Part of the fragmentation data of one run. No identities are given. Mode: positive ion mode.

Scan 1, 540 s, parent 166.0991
80.949 3
84.044 7
85.037 3
121.073 3
124.087 65
125.089 5
138.093 3
140.830 4
148.089 4
166.099 100

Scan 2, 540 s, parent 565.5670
175.133 10
176.140 9
281.297 19
282.281 71
299.306 26
310.310 81
311.305 14
327.344 9
563.382 15
565.570 100

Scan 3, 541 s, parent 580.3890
81.030 16
117.091 11
186.117 10
282.279 30
299.305 11
302.218 12
326.710 11
389.249 14
577.517 11
580.383 100

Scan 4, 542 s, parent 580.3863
115.076 15
117.090 25
175.130 15
186.125 15
255.237 16
267.177 13
282.279 20
324.290 12
563.552 12
580.386 100

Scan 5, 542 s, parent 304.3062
80.049 51
91.053 68
135.091 62
181.193 54
202.979 51
212.242 54
227.968 49
251.040 100
287.997 57
289.122 51

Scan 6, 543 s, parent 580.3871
181.162 10
214.136 9
282.281 33
296.264 14
324.287 14
325.283 11
554.373 11
563.552 15
578.465 10
580.388 100

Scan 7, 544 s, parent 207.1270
83.056 10
107.062 5
123.079 6
124.086 13
148.087 19
150.065 5
165.112 47
166.099 8
167.043 5
207.125 100

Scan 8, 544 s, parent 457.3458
97.100 5
120.965 6
166.094 8
180.100 7
185.184 8
194.113 6
227.187 8
233.028 7
370.210 8
457.341 100

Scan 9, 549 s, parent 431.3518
89.062 6
98.984 100
151.077 9
165.059 8
165.088 8
167.070 23
179.069 10
205.121 8
429.321 15
431.347 61

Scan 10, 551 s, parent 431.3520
98.985 99
116.998 19
165.050 10
165.094 20
167.072 34
203.106 18
205.123 9
429.281 15
429.311 16
431.355 100

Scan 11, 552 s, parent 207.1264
124.089 14
148.089 33
149.058 7
150.068 26
165.117 62
166.097 27
166.120 8
167.109 9
167.141 7
207.125 100

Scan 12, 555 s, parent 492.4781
98.010 21
98.985 100
187.038 35
264.267 84
286.336 18
435.358 36
447.435 16
453.330 36
490.373 16
492.481 55

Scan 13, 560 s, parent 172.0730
112.022 4
130.061 100
156.102 4
172.072 21

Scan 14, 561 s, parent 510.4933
236.242 16
252.272 17
264.270 67
265.268 25
282.280 25
466.399 11
492.480 100
493.484 40
494.483 14
507.332 19

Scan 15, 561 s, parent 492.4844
98.983 64
116.994 20
158.967 18
187.035 64
264.269 100
267.173 36
335.218 16
435.371 56
453.336 31
489.326 17

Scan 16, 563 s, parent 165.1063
83.061 5
116.062 5
119.070 4
123.073 7
124.087 100
125.072 11
148.035 4
148.084 13

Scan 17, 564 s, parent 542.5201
81.070 12
252.267 55
270.278 61
272.250 12
506.489 18
524.498 100
525.506 29
539.549 14
540.550 15
542.514 83

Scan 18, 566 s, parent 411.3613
109.101 8
123.115 8
135.117 8
137.139 9
163.151 8
199.167 8
217.159 15
271.245 8
383.254 9
411.365 100

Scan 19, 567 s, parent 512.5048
228.232 9
242.247 12
270.280 21
283.179 8
284.296 14
494.497 90
495.496 24
496.506 21
509.590 10
512.507 100

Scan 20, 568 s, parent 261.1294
90.976 4
125.034 6
131.052 5
135.091 4
146.075 4
190.107 6
204.111 5
217.173 5
220.086 4
261.132 100

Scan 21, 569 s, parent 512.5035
176.080 9
228.236 26
266.288 24
284.291 14
284.307 15
302.305 9
494.495 70
495.502 45
509.580 9
512.507 100

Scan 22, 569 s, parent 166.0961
84.044 4
123.089 2
124.088 61
125.072 6
125.090 4
148.090 6
149.087 2
166.099 100

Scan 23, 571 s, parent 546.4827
101.060 39
156.111 56
207.875 36
238.073 33
252.264 35
319.059 37
479.320 100
489.769 36
525.501 45
543.512 44

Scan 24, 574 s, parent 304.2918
80.051 73
80.948 75
102.094 70
114.065 80
123.044 55
155.966 61
175.042 64
212.235 98
236.120 100
266.286 75

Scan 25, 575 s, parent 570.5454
234.227 8
266.285 11
267.289 8
284.296 11
285.298 11
551.510 8
552.536 26
553.534 30
567.552 18
570.550 100

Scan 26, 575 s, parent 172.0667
130.061 100
131.064 5
131.084 4

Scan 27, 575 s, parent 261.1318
113.069 3
161.100 5
163.093 3
177.122 5
200.079 4
219.087 4
259.114 3
261.131 100

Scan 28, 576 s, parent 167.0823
85.040 5
124.088 100
124.149 4
125.087 24
148.085 3

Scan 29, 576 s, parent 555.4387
87.044 11
160.078 17
177.107 7
347.343 7
457.186 7
485.356 9
553.311 9
553.379 11
553.820 8
555.435 100

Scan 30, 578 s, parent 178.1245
91.056 6
119.047 25
120.056 5
136.088 6
137.077 10
160.051 5
160.086 9
163.118 6
176.120 8
178.124 100

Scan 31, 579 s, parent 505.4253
101.067 13
168.040 16
305.250 9
376.104 10
436.203 11
457.286 14
503.224 14
503.283 76
503.348 18
505.424 100

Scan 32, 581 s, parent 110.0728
91.504 7
110.072 100

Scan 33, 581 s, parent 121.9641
95.059 47
121.967 100

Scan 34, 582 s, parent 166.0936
82.025 4
84.046 6
123.091 5
124.087 100
125.074 18
148.091 7
150.097 3

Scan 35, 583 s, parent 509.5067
226.217 14
253.263 17
254.250 83
255.252 15
271.273 11
282.281 100
283.281 25
284.301 14
299.307 12
309.346 9

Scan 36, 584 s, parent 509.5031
144.082 13
253.267 22
254.246 52
255.259 16
281.296 22
282.281 100
283.287 21
309.314 18
507.327 16
509.510 66

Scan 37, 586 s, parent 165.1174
83.045 4
83.059 4
107.063 3
123.090 4
124.088 100
125.069 5
125.087 4
137.092 5
148.092 10
165.114 84

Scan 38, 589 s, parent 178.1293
91.056 18
119.049 100
120.056 15
134.069 20
135.053 17
150.116 12

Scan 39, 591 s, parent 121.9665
121.069 27
121.965 62
122.074 52
122.096 100

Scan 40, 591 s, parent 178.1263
119.050 29
134.073 5
138.073 5
162.106 5
178.124 100

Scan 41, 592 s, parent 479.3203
168.036 5
168.992 5
174.095 6
201.022 5
227.167 7
283.174 6
311.131 8
477.272 9
477.418 7
479.322 100

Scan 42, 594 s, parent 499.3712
96.053 6
133.025 9
141.026 7
164.143 6
170.048 6
283.024 9
286.055 7
411.326 7
497.288 8
499.375 100

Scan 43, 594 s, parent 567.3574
168.042 11
230.983 10
264.273 14
282.283 19
499.372 100
500.383 25
564.531 12
565.295 12
565.560 22
567.359 18

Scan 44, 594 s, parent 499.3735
133.024 37
163.001 5
196.135 5
222.974 4
281.251 4
362.970 4
411.316 9
457.342 9
496.562 5
499.375 100

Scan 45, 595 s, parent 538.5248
101.071 13
252.269 12
264.269 100
265.270 21
282.279 14
479.324 10
502.508 9
503.509 9
520.508 99
521.509 26

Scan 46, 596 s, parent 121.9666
121.079 12
121.970 100
122.035 20
122.072 72
122.097 50

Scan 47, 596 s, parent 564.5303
264.271 100
282.282 46
310.302 21
499.374 18
546.515 23
547.526 17
561.331 37
561.406 23
561.509 27
562.328 18

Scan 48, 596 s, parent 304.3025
152.004 9
168.033 13
170.005 9
170.036 8
180.113 10
190.017 22
202.157 8
212.244 10
302.167 8
304.301 100

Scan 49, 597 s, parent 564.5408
264.270 100
282.282 32
310.311 18
515.354 18
546.527 54
547.530 25
561.326 17
561.384 19
561.403 19
562.325 14

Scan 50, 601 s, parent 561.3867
195.039 48
196.043 20
264.270 43
457.266 11
546.532 31
558.457 10
559.379 100
559.484 27
559.518 27
561.394 45

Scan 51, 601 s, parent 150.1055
82.944 9
92.057 7
95.059 8
109.076 8
110.083 12
111.955 5
133.079 6
134.069 6
134.090 9
150.105 100

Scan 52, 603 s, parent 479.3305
80.946 78
124.936 100
133.083 83
152.969 72
157.988 80
243.947 70
315.189 78
414.998 74
426.276 70
459.284 91

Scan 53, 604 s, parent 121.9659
79.939 10
121.966 100

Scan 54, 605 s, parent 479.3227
98.985 10
124.936 13
158.968 7
311.138 8
361.213 6
409.008 7
419.242 9
426.692 6
477.263 6
479.325 100

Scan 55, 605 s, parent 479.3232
124.936 5
141.073 4
152.971 5
208.962 5
240.970 5
311.014 5
311.138 10
343.196 6
439.320 4
479.324 100

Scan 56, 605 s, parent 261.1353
90.976 7
163.089 3
174.083 2
175.112 2
201.067 4
215.032 2
218.086 2
220.130 4
221.126 3
261.133 100

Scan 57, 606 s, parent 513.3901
80.949 19
148.009 11
177.957 11
343.226 10
345.142 12
346.917 13
387.111 10
451.804 15
510.266 11
513.391 100

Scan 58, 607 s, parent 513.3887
147.040 5
198.013 5
215.124 5
428.258 7
437.451 8
485.852 5
491.052 11
510.471 6
511.397 6
513.392 100

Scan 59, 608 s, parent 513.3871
88.039 6
147.040 25
170.028 8
226.962 6
411.322 5
453.458 7
455.816 5
510.414 8
511.258 7
513.387 100

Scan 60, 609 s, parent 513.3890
80.947 7
142.941 9
147.039 37
176.042 8
256.262 9
272.273 9
318.985 10
378.826 9
511.271 13
513.388 100

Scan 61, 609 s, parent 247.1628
124.088 100
125.071 5
125.093 10
148.089 8
163.000 4
164.085 3
189.113 6
206.146 10
245.184 4
247.167 21

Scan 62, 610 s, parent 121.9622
103.956 100

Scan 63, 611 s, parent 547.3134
226.948 11
243.932 8
378.291 8
479.324 100
480.332 7
491.429 9
545.353 25
545.402 11
545.558 11
547.315 18

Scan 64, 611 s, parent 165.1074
83.061 3
107.063 4
123.092 7
124.087 100
125.066 4
125.084 6
147.088 4
148.086 17
149.072 3

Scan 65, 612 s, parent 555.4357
142.161 10
249.138 10
327.215 11
422.244 10
518.793 12
552.816 17
553.298 28
553.690 13
553.844 21
555.436 100

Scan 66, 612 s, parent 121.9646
95.062 33
107.056 29
121.967 100

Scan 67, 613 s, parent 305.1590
91.051 7
104.009 10
168.035 5
170.030 10
190.020 6
212.239 15
213.246 7
230.001 4
303.139 15
305.156 100

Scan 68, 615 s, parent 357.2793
90.979 16
91.049 16
135.115 16
215.183 18
233.032 16
287.125 17
341.164 19
355.207 18
355.243 100
355.277 21

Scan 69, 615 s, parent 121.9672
121.966 100
122.072 20
122.099 42

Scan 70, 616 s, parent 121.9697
82.063 27
95.060 16
121.969 100

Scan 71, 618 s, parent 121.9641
95.077 11
121.967 100

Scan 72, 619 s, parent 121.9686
82.066 8
121.967 100

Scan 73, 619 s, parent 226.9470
90.977 100
151.123 6
153.044 9
158.964 25
182.069 6
184.023 11
184.210 10
187.075 7
211.122 8

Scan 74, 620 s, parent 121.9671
96.081 11
121.964 100

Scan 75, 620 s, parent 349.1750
90.975 15
173.087 19
191.179 23
243.100 31
247.134 19
305.991 43
309.087 15
310.328 15
331.736 30
347.173 100

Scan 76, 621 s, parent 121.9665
95.060 14
103.955 17
121.964 100

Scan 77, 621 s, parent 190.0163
87.024 12
87.978 27
104.010 100
107.051 8
122.015 6
125.072 10
147.049 7
150.086 8
160.030 8
163.083 6

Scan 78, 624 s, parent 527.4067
158.968 13
161.055 28
162.058 7
226.952 16
233.035 7
466.249 8
524.333 6
525.267 11
525.300 11
527.404 100

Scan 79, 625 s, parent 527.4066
147.035 6
161.056 16
162.054 7
205.038 7
316.020 6
416.970 6
524.334 8
525.286 28
525.877 9
527.404 100

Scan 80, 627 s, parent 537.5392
90.977 34
209.044 10
281.300 34
282.280 100
283.280 23
299.310 27
390.951 10
417.231 11
534.311 10
537.534 34

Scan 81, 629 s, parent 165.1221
83.063 5
91.057 5
123.044 3
124.087 100
125.080 10
125.105 4
137.092 4
147.093 4
148.085 9
149.082 6

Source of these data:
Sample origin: Homo sapiens
Acquired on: maXis impact HD
Extract: 90% ethanol-water
Method: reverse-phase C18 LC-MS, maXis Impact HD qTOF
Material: stool (fecal swab)
Dataset: American Gut Phase 1 - Metabolomics
Accession: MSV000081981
